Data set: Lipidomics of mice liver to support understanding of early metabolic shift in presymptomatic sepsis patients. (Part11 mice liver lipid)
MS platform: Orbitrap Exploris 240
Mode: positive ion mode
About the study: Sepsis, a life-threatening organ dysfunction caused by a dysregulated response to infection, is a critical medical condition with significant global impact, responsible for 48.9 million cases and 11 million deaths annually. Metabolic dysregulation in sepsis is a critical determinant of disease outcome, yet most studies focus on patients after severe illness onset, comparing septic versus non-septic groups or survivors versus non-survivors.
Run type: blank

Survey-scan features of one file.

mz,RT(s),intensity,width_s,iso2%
701.409,842,4.3e5,60,-
593.598,842,2.8e5,7,-
666.687,842,2.6e5,7,-
680.480,846,1.1e6,64,-
702.413,848,2.1e5,50,-
663.454,849,1.9e6,65,-
736.543,850,7.5e6,65,-
722.528,850,1.1e6,66,-
832.240,850,7.0e5,4,70
738.549,851,1.1e6,66,-
1294.364,853,4.8e5,3,-
619.528,855,3.5e5,7,-
647.458,857,5.1e5,8,12
537.572,859,3.4e5,4,-
610.661,860,3.3e5,4,-
774.358,861,8.3e5,4,18
758.384,861,2.8e5,4,-
772.274,862,2.2e5,5,-
1368.382,867,2.5e5,4,-
906.259,873,7.1e5,4,70
1443.402,880,2.3e5,4,84
647.559,886,3.1e5,5,-
638.692,890,5.8e5,4,-
802.389,890,5.8e5,4,23
565.603,890,5.5e5,4,-
980.278,893,7.4e5,4,84
745.548,895,2.2e5,4,-
772.684,896,1.5e7,6,16
699.596,896,1.4e7,6,12
721.577,896,1.1e7,6,14
737.546,896,3.2e6,21,20
744.653,896,2.9e6,5,15
758.670,896,2.3e6,6,16
732.617,896,9.1e5,7,13
788.678,896,5.8e5,6,-
800.716,896,5.0e5,6,21
786.700,896,4.1e5,5,-
684.614,896,2.8e5,14,-
757.649,896,5.3e5,7,-
753.545,896,4.6e5,6,33
202.078,898,1.0e6,21,-
288.922,898,6.9e5,306,-
278.893,905,2.4e5,279,-
1054.297,910,6.5e5,4,106
830.420,917,2.1e5,4,-
712.645,919,2.2e5,13,-
1128.316,925,5.0e5,4,110
1202.334,939,4.1e5,4,-
740.676,942,2.4e5,9,-
1276.354,950,3.9e5,4,-
741.653,953,3.5e5,10,-
728.659,954,2.1e6,10,15
726.642,954,2.6e5,10,-
705.583,954,8.6e6,10,13
700.628,954,7.5e6,10,14
756.690,954,6.4e6,10,15
742.675,954,2.2e6,10,16
721.553,954,2.0e6,9,18
683.600,954,1.0e6,10,13
727.643,954,2.3e5,5,-
1350.372,962,2.7e5,4,-
768.708,963,3.5e5,7,-
872.770,969,2.2e5,7,29
898.785,970,2.4e5,7,-
782.723,973,3.2e5,9,22
721.579,980,4.5e5,297,-
870.830,981,5.4e5,4,-
849.722,981,3.5e5,4,-
681.484,981,2.9e5,5,-
829.798,981,2.2e7,4,16
834.753,981,1.2e7,4,17
885.861,981,1.1e7,4,18
850.728,981,5.0e6,4,21
871.845,981,4.4e6,4,17
857.829,981,4.0e6,4,15
202.078,981,1.4e6,5,-
828.792,981,1.3e6,4,-
833.747,981,7.4e5,4,-
884.854,981,7.2e5,4,-
855.814,981,5.8e5,3,-
856.818,981,5.8e5,4,-
203.086,981,2.6e5,5,-
528.411,981,2.3e5,22,-
440.358,981,2.3e5,376,-
913.892,981,2.2e5,4,-
750.556,981,2.1e5,7,-
796.739,982,8.7e5,7,19
723.535,982,3.1e5,7,-
824.767,982,2.1e5,5,-
852.800,983,4.3e5,7,29
801.692,983,3.9e5,7,-
817.668,983,2.2e5,7,-
822.754,984,3.0e5,8,-
848.770,985,3.6e5,7,34
879.741,985,3.5e5,5,22
874.786,986,4.8e5,5,30
905.757,986,2.5e5,5,-
895.715,986,2.4e5,5,26
930.847,986,2.4e5,5,23
900.801,987,3.8e5,5,-
866.818,990,2.5e5,8,24
810.755,992,4.4e5,9,18
815.710,992,3.3e5,9,-
824.770,1000,9.3e5,5,19
829.725,1000,5.9e5,5,19
880.833,1000,5.4e5,6,19
852.799,1000,2.6e5,5,-
866.817,1000,2.4e5,5,-
876.801,1001,5.7e5,5,-
850.786,1001,4.3e5,5,-
881.757,1001,3.6e5,5,-
845.699,1001,3.3e5,5,22
907.772,1001,3.1e5,5,24
932.864,1001,2.8e5,5,28
855.741,1001,2.7e5,5,20
906.847,1001,2.3e5,5,30
902.817,1002,4.7e5,5,-
958.879,1002,2.5e5,5,-
838.785,1009,3.3e5,9,23
894.849,1010,4.0e5,5,19
700.595,1010,3.0e5,67,-
717.725,1010,2.3e5,3,-
369.352,1011,4.8e6,3,4
1333.322,1011,4.3e6,3,44
1338.277,1011,4.2e6,5,44
675.678,1011,2.1e6,3,12
680.633,1011,1.1e6,5,15
1354.251,1011,7.3e5,5,55
1332.316,1011,5.7e5,3,-
696.607,1011,4.6e5,6,20
1026.995,1011,3.4e5,3,26
703.710,1011,2.5e5,3,-
1316.294,1011,2.3e5,3,64
1337.263,1012,5.0e5,5,-
852.801,1017,5.6e5,5,21
857.757,1017,3.6e5,5,18
908.864,1017,3.4e5,5,21
878.817,1017,2.8e5,5,-
880.832,1032,4.5e5,5,17
885.788,1032,2.6e5,5,21
936.895,1033,2.6e5,5,32
908.863,1046,2.8e5,5,32
245.100,1130,2.3e5,258,-
338.342,1145,2.5e5,255,-
228.105,1215,8.8e5,187,-
371.241,1236,6.8e5,247,-
243.942,1241,2.4e5,202,-
570.459,1245,2.7e5,387,-
294.939,1248,2.2e5,199,-
216.923,1258,5.1e5,218,-
304.300,1259,3.4e5,9,-
420.885,1259,3.2e5,38,-
488.873,1259,2.7e5,24,-
217.105,1259,2.6e5,15,-
388.394,1260,2.6e6,312,4
360.363,1260,1.4e6,207,-
556.860,1260,2.2e5,9,-
352.898,1260,2.1e5,82,-
624.847,1260,2.1e5,7,-
295.957,1260,3.5e5,5,-
226.951,1261,1.9e6,8,-
362.926,1261,7.0e5,7,-
408.919,1261,3.8e5,7,15
544.894,1261,2.4e5,7,15
430.914,1262,1.0e6,7,-
566.889,1262,7.0e5,6,-
498.901,1262,6.5e5,7,-
634.876,1262,5.6e5,6,-
272.944,1262,5.2e5,8,16
702.864,1262,4.6e5,6,-
770.851,1262,3.6e5,5,-
242.925,1262,3.2e5,7,-
476.907,1262,2.4e5,7,17
838.839,1262,2.4e5,5,-
446.888,1262,2.4e5,7,-
612.882,1262,2.3e5,6,19
424.897,1262,3.9e5,7,-
628.859,1262,2.8e5,5,-
492.884,1262,2.5e5,7,-
696.846,1262,2.4e5,5,-
560.871,1262,2.3e5,7,-
288.922,1263,8.0e5,10,-
300.895,1263,2.1e5,7,-
513.843,1269,3.0e6,4,5
531.853,1269,1.0e6,4,-
470.812,1269,1.0e6,4,-
471.796,1269,7.8e5,4,-
511.848,1269,6.3e5,4,-
488.822,1269,5.6e5,3,-
570.713,1269,3.4e5,3,-
453.785,1269,3.4e5,4,-
573.901,1269,3.1e5,3,-
410.788,1269,2.9e5,5,-
466.818,1269,2.5e5,3,-
521.773,1269,2.2e5,4,-
427.815,1269,2.1e5,5,-
379.014,1272,9.8e5,4,-
393.066,1272,2.2e5,7,-
379.014,1278,3.7e5,5,-
513.843,1280,3.4e5,4,-
